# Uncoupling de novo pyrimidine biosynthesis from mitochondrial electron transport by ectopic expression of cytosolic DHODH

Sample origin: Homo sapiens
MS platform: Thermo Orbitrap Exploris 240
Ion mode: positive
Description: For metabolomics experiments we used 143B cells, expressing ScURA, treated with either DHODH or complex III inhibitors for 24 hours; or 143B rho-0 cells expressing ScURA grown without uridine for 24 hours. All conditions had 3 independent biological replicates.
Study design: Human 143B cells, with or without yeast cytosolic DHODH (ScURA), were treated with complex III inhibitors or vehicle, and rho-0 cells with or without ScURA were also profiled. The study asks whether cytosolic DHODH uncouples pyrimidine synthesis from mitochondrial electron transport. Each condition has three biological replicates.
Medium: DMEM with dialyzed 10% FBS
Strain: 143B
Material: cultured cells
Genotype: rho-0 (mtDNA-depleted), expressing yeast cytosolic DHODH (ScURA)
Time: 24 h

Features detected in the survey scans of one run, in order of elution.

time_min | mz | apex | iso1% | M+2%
1.52 | 229.191 | 6.0e5 | - | -
1.52 | 155.107 | 5.7e5 | - | -
1.52 | 418.265 | 5.5e5 | - | -
1.52 | 402.249 | 4.6e5 | - | -
1.52 | 504.380 | 3.9e5 | - | -
1.52 | 146.118 | 3.8e5 | - | -
1.52 | 330.228 | 3.2e5 | - | -
1.52 | 446.260 | 2.7e5 | - | -
1.52 | 179.107 | 2.3e5 | - | -
1.52 | 173.117 | 2.2e5 | - | -
1.52 | 179.091 | 2.0e5 | - | -
1.52 | 199.133 | 1.9e5 | - | -
1.52 | 196.118 | 1.8e5 | - | -
1.52 | 109.101 | 1.7e5 | - | -
1.54 | 560.443 | 9.1e5 | 33 | -
1.54 | 306.181 | 8.5e5 | - | -
1.54 | 167.107 | 8.4e5 | - | -
1.54 | 333.239 | 6.7e5 | - | -
1.54 | 156.138 | 6.2e5 | - | -
1.54 | 219.174 | 6.1e5 | - | -
1.54 | 409.306 | 6.0e5 | - | -
1.54 | 174.149 | 5.6e5 | - | -
1.54 | 546.427 | 5.1e5 | - | -
1.54 | 374.239 | 5.0e5 | - | -
1.54 | 246.170 | 4.2e5 | - | -
1.54 | 185.128 | 4.1e5 | - | -
1.54 | 532.411 | 3.5e5 | - | -
1.54 | 476.333 | 3.3e5 | - | -
1.54 | 214.180 | 3.0e5 | - | -
1.54 | 315.228 | 3.0e5 | - | -
1.54 | 274.274 | 2.9e5 | - | -
1.54 | 185.117 | 2.7e5 | - | -
1.54 | 240.159 | 2.6e5 | - | -
1.54 | 490.364 | 2.3e5 | - | -
1.54 | 131.070 | 2.3e5 | - | -
1.54 | 258.134 | 1.8e5 | - | -
1.54 | 97.065 | 1.7e5 | - | -
1.54 | 141.091 | 1.7e5 | - | -
1.55 | 358.207 | 1.0e6 | - | -
1.55 | 311.185 | 9.8e5 | - | -
1.55 | 229.155 | 9.8e5 | - | -
1.55 | 253.155 | 9.7e5 | - | -
1.55 | 463.317 | 9.5e5 | - | -
1.55 | 270.155 | 8.6e5 | - | -
1.55 | 202.144 | 8.2e5 | - | -
1.55 | 204.123 | 8.1e5 | - | -
1.55 | 186.112 | 7.9e5 | - | -
1.55 | 228.123 | 7.4e5 | - | -
1.55 | 226.144 | 7.1e5 | - | -
1.55 | 354.145 | 7.0e5 | - | -
1.55 | 218.139 | 6.7e5 | - | -
1.55 | 242.175 | 6.4e5 | - | -
1.55 | 230.139 | 6.3e5 | - | -
1.55 | 237.124 | 6.2e5 | - | -
1.55 | 225.123 | 6.0e5 | - | -
1.55 | 494.360 | 5.9e5 | - | -
1.55 | 212.128 | 5.8e5 | - | -
1.55 | 395.291 | 5.6e5 | - | -
1.55 | 438.298 | 5.3e5 | - | -
1.55 | 217.155 | 5.2e5 | - | -
1.55 | 466.329 | 5.1e5 | - | -
1.55 | 238.108 | 5.0e5 | - | -
1.55 | 212.150 | 4.7e5 | - | -
1.55 | 286.165 | 4.6e5 | - | -
1.55 | 203.139 | 4.5e5 | - | -
1.55 | 240.123 | 4.3e5 | - | -
1.55 | 170.154 | 4.2e5 | - | -
1.55 | 200.128 | 4.2e5 | - | -
1.55 | 222.113 | 4.2e5 | - | -
1.55 | 166.086 | 4.2e5 | - | -
1.55 | 196.097 | 4.1e5 | - | -
1.55 | 191.091 | 3.9e5 | - | -
1.55 | 216.123 | 3.8e5 | - | -
1.55 | 452.312 | 3.7e5 | - | -
1.55 | 133.086 | 3.6e5 | - | -
1.55 | 201.160 | 3.6e5 | - | -
1.55 | 268.155 | 3.5e5 | - | -
1.55 | 180.138 | 3.5e5 | - | -
1.55 | 260.149 | 3.4e5 | - | -
1.55 | 214.144 | 3.4e5 | - | -
1.55 | 288.181 | 3.3e5 | - | -
1.55 | 165.091 | 3.2e5 | - | -
1.55 | 242.139 | 3.2e5 | - | -
1.55 | 292.176 | 3.1e5 | - | -
1.55 | 233.150 | 3.1e5 | - | -
1.55 | 122.097 | 3.1e5 | - | -
1.55 | 169.086 | 3.1e5 | - | -
1.55 | 153.091 | 3.1e5 | - | -
1.55 | 177.112 | 3.0e5 | - | -
1.55 | 246.134 | 2.9e5 | - | -
1.55 | 89.060 | 2.9e5 | - | -
1.55 | 284.197 | 2.9e5 | - | -
1.55 | 152.107 | 2.6e5 | - | -
1.55 | 210.113 | 2.5e5 | - | -
1.55 | 313.176 | 2.4e5 | - | -
1.55 | 192.102 | 2.4e5 | - | -
1.55 | 227.128 | 2.4e5 | - | -
1.55 | 199.097 | 2.3e5 | - | -
1.55 | 274.165 | 2.3e5 | - | -
1.55 | 363.249 | 2.2e5 | - | -
1.55 | 254.139 | 2.1e5 | - | -
1.55 | 298.186 | 2.1e5 | - | -
1.55 | 158.118 | 2.0e5 | - | -
1.55 | 182.118 | 1.9e5 | - | -
1.55 | 295.165 | 1.9e5 | - | -
1.55 | 87.044 | 1.8e5 | - | -
1.55 | 181.086 | 1.8e5 | - | -
1.55 | 225.196 | 1.8e5 | - | -
1.55 | 280.155 | 1.8e5 | - | -
1.55 | 290.160 | 1.7e5 | - | -
1.55 | 327.192 | 1.6e5 | - | -
1.55 | 166.123 | 1.6e5 | - | -
1.57 | 271.165 | 1.1e6 | - | -
1.57 | 174.113 | 9.6e5 | - | -
1.57 | 325.212 | 9.4e5 | - | -
1.57 | 194.118 | 7.7e5 | - | -
1.57 | 208.133 | 6.8e5 | - | -
1.57 | 132.102 | 3.9e5 | - | -
1.57 | 144.102 | 2.4e5 | - | -
1.57 | 313.212 | 1.9e5 | - | -
1.57 | 217.118 | 1.9e5 | - | -
1.60 | 369.352 | 9.8e5 | 23 | -
1.60 | 86.060 | 3.8e5 | - | -
1.60 | 210.080 | 2.4e5 | - | -
1.60 | 269.100 | 1.9e5 | - | -
1.60 | 155.082 | 1.8e5 | - | -
1.60 | 213.094 | 1.4e5 | - | -
1.60 | 271.227 | 1.3e5 | - | -
1.60 | 148.043 | 1.2e5 | - | -
1.60 | 212.101 | 1.1e5 | - | -
1.60 | 767.543 | 9.9e4 | - | -
1.60 | 494.348 | 8.3e4 | - | -
1.62 | 142.086 | 1.0e6 | - | -
1.62 | 74.096 | 9.2e5 | - | -
1.62 | 160.097 | 8.5e5 | - | -
1.62 | 168.123 | 3.5e5 | - | -
1.62 | 156.981 | 2.6e5 | - | -
1.62 | 226.163 | 1.5e5 | - | -
1.62 | 156.991 | 1.4e5 | - | -
1.62 | 210.134 | 1.0e5 | - | -
1.62 | 393.291 | 1.0e5 | - | -
1.62 | 306.264 | 9.0e4 | - | -
1.63 | 298.165 | 4.8e5 | - | -
1.63 | 269.150 | 2.9e5 | - | -
1.63 | 837.620 | 1.1e5 | - | -
1.63 | 245.201 | 8.7e4 | - | -
1.63 | 532.440 | 7.1e4 | - | -
1.65 | 184.097 | 2.5e5 | - | -
1.65 | 453.188 | 1.5e5 | - | -
1.65 | 238.129 | 1.5e5 | - | -
1.65 | 193.144 | 1.2e5 | - | -
1.65 | 154.086 | 1.2e5 | - | -
1.65 | 299.197 | 1.1e5 | - | -
1.65 | 775.605 | 1.1e5 | - | -
1.65 | 335.279 | 1.1e5 | - | -
1.65 | 158.165 | 1.0e5 | - | -
1.65 | 128.071 | 1.0e5 | - | -
1.65 | 258.074 | 9.6e4 | - | -
1.65 | 289.176 | 9.0e4 | - | -
1.65 | 794.569 | 7.6e4 | - | -
1.65 | 220.935 | 7.1e4 | - | -
1.65 | 253.216 | 6.7e4 | - | -
1.66 | 305.125 | 1.1e6 | 16 | -
1.66 | 146.165 | 4.4e5 | - | -
1.66 | 158.096 | 2.5e5 | - | -
1.66 | 270.218 | 2.0e5 | - | -
1.66 | 178.107 | 1.3e5 | - | -
1.66 | 264.082 | 9.9e4 | - | -
1.66 | 199.169 | 9.6e4 | - | -
1.68 | 172.097 | 7.4e5 | - | -
1.68 | 202.107 | 6.5e5 | - | -
1.68 | 274.176 | 3.8e5 | - | -
1.68 | 156.081 | 3.2e5 | - | -
1.68 | 105.074 | 2.2e5 | - | -
1.68 | 100.112 | 1.6e5 | - | -
1.68 | 90.091 | 1.5e5 | - | -
1.68 | 138.091 | 1.2e5 | - | -
1.68 | 166.107 | 1.1e5 | - | -
1.68 | 115.088 | 6.9e4 | - | -
1.68 | 112.087 | 6.9e4 | - | -
1.69 | 232.154 | 5.3e5 | 16 | -
1.69 | 167.154 | 1.6e5 | - | -
1.69 | 227.175 | 1.5e5 | - | -
1.69 | 728.521 | 1.3e5 | - | -
1.69 | 212.101 | 1.3e5 | - | -
1.69 | 160.076 | 1.1e5 | - | -
1.69 | 159.113 | 1.1e5 | - | -
1.69 | 70.065 | 1.0e5 | - | -
1.69 | 220.133 | 9.5e4 | - | -
1.69 | 102.128 | 9.0e4 | - | -
1.69 | 797.626 | 9.0e4 | - | -
1.69 | 98.060 | 7.3e4 | - | -
1.69 | 511.378 | 6.9e4 | - | -
1.71 | 298.097 | 8.9e5 | 13 | -
1.71 | 235.080 | 1.7e5 | - | -
1.71 | 681.484 | 9.3e4 | - | -
1.71 | 157.988 | 6.9e4 | - | -
1.72 | 139.050 | 2.0e5 | - | -
1.72 | 141.066 | 1.7e5 | - | -
1.72 | 212.088 | 1.5e5 | - | -
1.72 | 144.982 | 1.4e5 | - | -
1.72 | 155.154 | 1.3e5 | - | -
1.72 | 100.039 | 1.3e5 | - | -
1.72 | 213.094 | 1.2e5 | - | -
1.72 | 241.216 | 1.1e5 | - | -
1.72 | 102.091 | 1.0e5 | - | -
1.72 | 199.108 | 9.1e4 | - | -
1.72 | 315.159 | 8.4e4 | - | -
1.72 | 120.066 | 6.8e4 | - | -
1.74 | 297.181 | 4.4e5 | - | -
1.74 | 72.081 | 1.5e5 | - | -
1.74 | 236.073 | 1.1e5 | - | -
1.75 | 378.285 | 9.2e4 | - | -
1.75 | 299.258 | 8.7e4 | - | -
1.77 | 293.171 | 3.1e5 | - | -
1.77 | 115.123 | 1.5e5 | - | -
1.77 | 275.233 | 6.6e4 | - | -
1.77 | 193.095 | 6.5e4 | - | -
1.79 | 255.134 | 2.2e5 | - | -
1.79 | 113.107 | 2.1e5 | - | -
1.79 | 271.075 | 1.3e5 | - | -
1.79 | 210.197 | 1.0e5 | - | -
1.79 | 203.103 | 7.8e4 | - | -
1.80 | 326.378 | 4.9e5 | - | -
1.80 | 250.051 | 4.7e5 | - | -
1.80 | 213.095 | 1.3e5 | - | -
1.80 | 212.102 | 9.7e4 | - | -
1.82 | 216.066 | 2.2e5 | - | -
1.82 | 445.165 | 2.0e5 | - | -
1.82 | 327.192 | 8.5e4 | - | -
1.82 | 267.144 | 7.1e4 | - | -
1.82 | 184.181 | 7.0e4 | - | -
1.85 | 139.123 | 1.0e5 | - | -
1.86 | 327.382 | 1.2e5 | - | -
1.86 | 110.060 | 1.1e5 | - | -
1.86 | 237.185 | 6.4e4 | - | -
1.88 | 166.975 | 7.2e4 | - | -
1.89 | 360.363 | 1.5e5 | - | -
1.91 | 212.033 | 9.5e4 | - | -
1.96 | 333.335 | 2.7e5 | - | -
1.99 | 167.093 | 1.1e5 | - | -
2.00 | 232.154 | 2.3e5 | - | -
2.00 | 140.082 | 1.3e5 | - | -
2.00 | 219.098 | 7.2e4 | - | -
2.02 | 168.066 | 1.4e5 | - | -
2.02 | 725.557 | 8.4e4 | - | -
2.03 | 242.100 | 3.7e5 | 13 | -
2.03 | 128.954 | 1.8e5 | - | -
2.03 | 305.125 | 1.7e5 | - | -
2.05 | 307.186 | 1.2e5 | - | -
2.11 | 182.165 | 8.9e4 | - | -
2.18 | 136.112 | 6.3e4 | - | -
2.24 | 104.107 | 2.0e5 | - | -
2.38 | 86.097 | 1.8e5 | - | -
2.41 | 332.186 | 1.1e5 | - | -
2.44 | 85.076 | 9.9e5 | - | -
2.44 | 74.060 | 3.7e5 | - | -
2.44 | 101.071 | 2.6e5 | - | -
2.44 | 432.280 | 8.7e4 | - | -
2.46 | 98.071 | 4.2e5 | - | -
2.46 | 225.196 | 1.8e5 | - | -
2.46 | 705.583 | 7.3e4 | 58 | -
2.46 | 740.523 | 7.2e4 | - | -
2.46 | 476.307 | 6.9e4 | - | -
2.47 | 251.185 | 1.4e5 | - | -
2.47 | 663.454 | 9.5e4 | 49 | -
2.47 | 144.982 | 9.1e4 | - | -
2.47 | 193.143 | 8.4e4 | - | -
2.49 | 242.284 | 6.8e4 | - | -
2.50 | 226.926 | 8.4e5 | - | -
2.50 | 302.305 | 4.3e5 | 22 | -
2.50 | 208.170 | 3.6e5 | 18 | -
2.50 | 170.096 | 1.6e5 | - | -
2.50 | 172.153 | 7.4e4 | - | -
2.50 | 716.523 | 6.9e4 | - | -
2.50 | 676.547 | 6.8e4 | - | -
2.50 | 705.591 | 6.8e4 | - | -
2.52 | 212.165 | 6.3e5 | - | -
2.52 | 318.300 | 5.6e5 | - | -
2.52 | 214.253 | 5.5e5 | - | -
2.52 | 272.258 | 3.4e5 | - | -
2.52 | 219.174 | 2.8e5 | - | -
2.52 | 262.144 | 2.3e5 | - | -
2.52 | 313.176 | 2.1e5 | - | -
2.52 | 272.295 | 1.8e5 | - | -
2.52 | 400.244 | 1.5e5 | - | -
2.52 | 227.175 | 1.3e5 | - | -
2.52 | 388.254 | 1.3e5 | - | -
2.52 | 290.269 | 1.3e5 | - | -
2.52 | 288.253 | 1.1e5 | - | -
2.53 | 98.071 | 1.1e6 | - | -
2.53 | 560.443 | 1.1e6 | 37 | -
2.53 | 216.159 | 1.0e6 | - | -
2.53 | 122.096 | 9.4e5 | - | -
2.53 | 314.181 | 8.1e5 | - | -
2.53 | 230.175 | 7.8e5 | - | -
2.53 | 202.180 | 6.6e5 | - | -
2.53 | 237.123 | 6.3e5 | - | -
2.53 | 116.107 | 5.7e5 | - | -
2.53 | 546.427 | 5.5e5 | 30 | -
2.53 | 274.274 | 4.8e5 | - | -
2.53 | 96.045 | 4.8e5 | - | -
2.53 | 244.264 | 4.2e5 | - | -
2.53 | 334.295 | 3.2e5 | - | -
2.53 | 159.113 | 2.7e5 | - | -
2.53 | 217.155 | 2.6e5 | - | -
2.53 | 298.347 | 2.5e5 | - | -
2.53 | 388.394 | 2.4e5 | - | -
2.53 | 89.071 | 2.4e5 | - | -
2.53 | 287.197 | 2.2e5 | - | -
2.53 | 504.380 | 2.2e5 | - | -
2.53 | 399.213 | 2.1e5 | - | -
2.53 | 316.285 | 2.0e5 | - | -
2.53 | 224.128 | 1.9e5 | - | -
2.53 | 156.138 | 1.9e5 | - | -
2.53 | 392.218 | 1.8e5 | - | -
2.53 | 127.087 | 1.7e5 | - | -
2.53 | 168.102 | 1.7e5 | - | -
2.53 | 284.331 | 1.7e5 | - | -
2.53 | 340.357 | 1.6e5 | - | -
2.53 | 342.373 | 1.5e5 | - | -
2.53 | 183.102 | 1.2e5 | - | -
2.53 | 490.364 | 1.2e5 | - | -
2.53 | 396.332 | 1.1e5 | - | -
2.53 | 368.425 | 1.1e5 | - | -
2.55 | 146.027 | 1.1e6 | - | -
2.55 | 463.317 | 1.1e6 | 26 | -
2.55 | 204.123 | 1.1e6 | - | -
2.55 | 197.128 | 9.8e5 | - | -
2.55 | 184.133 | 9.7e5 | - | -
2.55 | 211.144 | 9.7e5 | - | -
2.55 | 424.281 | 9.7e5 | - | -
2.55 | 273.181 | 9.5e5 | - | -
2.55 | 121.040 | 9.3e5 | - | -
2.55 | 203.139 | 9.2e5 | - | -
2.55 | 259.129 | 8.6e5 | - | -
2.55 | 233.150 | 8.1e5 | - | -
2.55 | 494.359 | 7.7e5 | - | -
2.55 | 260.161 | 7.3e5 | - | -
2.55 | 241.155 | 6.8e5 | - | -
2.55 | 235.119 | 6.3e5 | - | -
2.55 | 253.155 | 6.3e5 | - | -
2.55 | 287.233 | 6.2e5 | - | -
2.55 | 202.144 | 6.0e5 | - | -
2.55 | 395.265 | 6.0e5 | - | -
2.55 | 166.086 | 5.9e5 | - | -
2.55 | 292.176 | 5.5e5 | - | -
2.55 | 198.113 | 5.5e5 | - | -
2.55 | 148.097 | 5.5e5 | - | -
2.55 | 188.092 | 5.5e5 | - | -
2.55 | 435.286 | 5.3e5 | - | -
2.55 | 164.092 | 5.1e5 | - | -
2.55 | 225.123 | 5.0e5 | - | -
2.55 | 183.113 | 4.9e5 | - | -
2.55 | 223.118 | 4.6e5 | - | -
2.55 | 277.176 | 4.6e5 | - | -
2.55 | 194.118 | 4.5e5 | - | -
2.55 | 244.154 | 4.4e5 | - | -
2.55 | 147.076 | 4.4e5 | - | -
2.55 | 234.134 | 4.4e5 | - | -
2.55 | 438.297 | 4.3e5 | - | -
2.55 | 407.254 | 4.3e5 | - | -
2.55 | 227.139 | 4.2e5 | - | -
2.55 | 421.269 | 4.1e5 | - | -
2.55 | 226.144 | 4.0e5 | - | -
2.55 | 212.128 | 3.9e5 | - | -
2.55 | 176.092 | 3.9e5 | - | -
2.55 | 263.160 | 3.9e5 | - | -
2.55 | 172.097 | 3.8e5 | - | -
2.55 | 228.123 | 3.7e5 | - | -
2.55 | 246.134 | 3.7e5 | - | -
2.55 | 449.301 | 3.6e5 | - | -
2.55 | 426.297 | 3.5e5 | - | -
2.55 | 466.328 | 3.5e5 | - | -
2.55 | 161.092 | 3.3e5 | - | -
2.55 | 288.192 | 3.2e5 | - | -
2.55 | 260.186 | 3.2e5 | - | -
2.55 | 242.175 | 3.2e5 | - | -
2.55 | 154.086 | 3.2e5 | - | -
2.55 | 130.086 | 3.2e5 | - | -
2.55 | 132.102 | 3.0e5 | - | -
2.55 | 186.112 | 3.0e5 | - | -
2.55 | 231.134 | 3.0e5 | - | -
2.55 | 259.165 | 2.9e5 | - | -
2.55 | 532.411 | 2.8e5 | - | -
2.55 | 482.360 | 2.8e5 | - | -
2.55 | 246.170 | 2.8e5 | - | -
2.55 | 169.097 | 2.8e5 | - | -
2.55 | 508.375 | 2.8e5 | - | -
2.55 | 411.286 | 2.7e5 | - | -
2.55 | 200.128 | 2.7e5 | - | -
2.55 | 430.389 | 2.7e5 | 39 | -
2.55 | 452.312 | 2.6e5 | - | -
2.55 | 410.265 | 2.6e5 | - | -
2.55 | 83.060 | 2.5e5 | - | -
2.55 | 116.071 | 2.5e5 | - | -
2.55 | 222.113 | 2.4e5 | - | -
2.55 | 199.108 | 2.4e5 | - | -
2.55 | 245.150 | 2.4e5 | - | -
2.55 | 343.198 | 2.4e5 | - | -
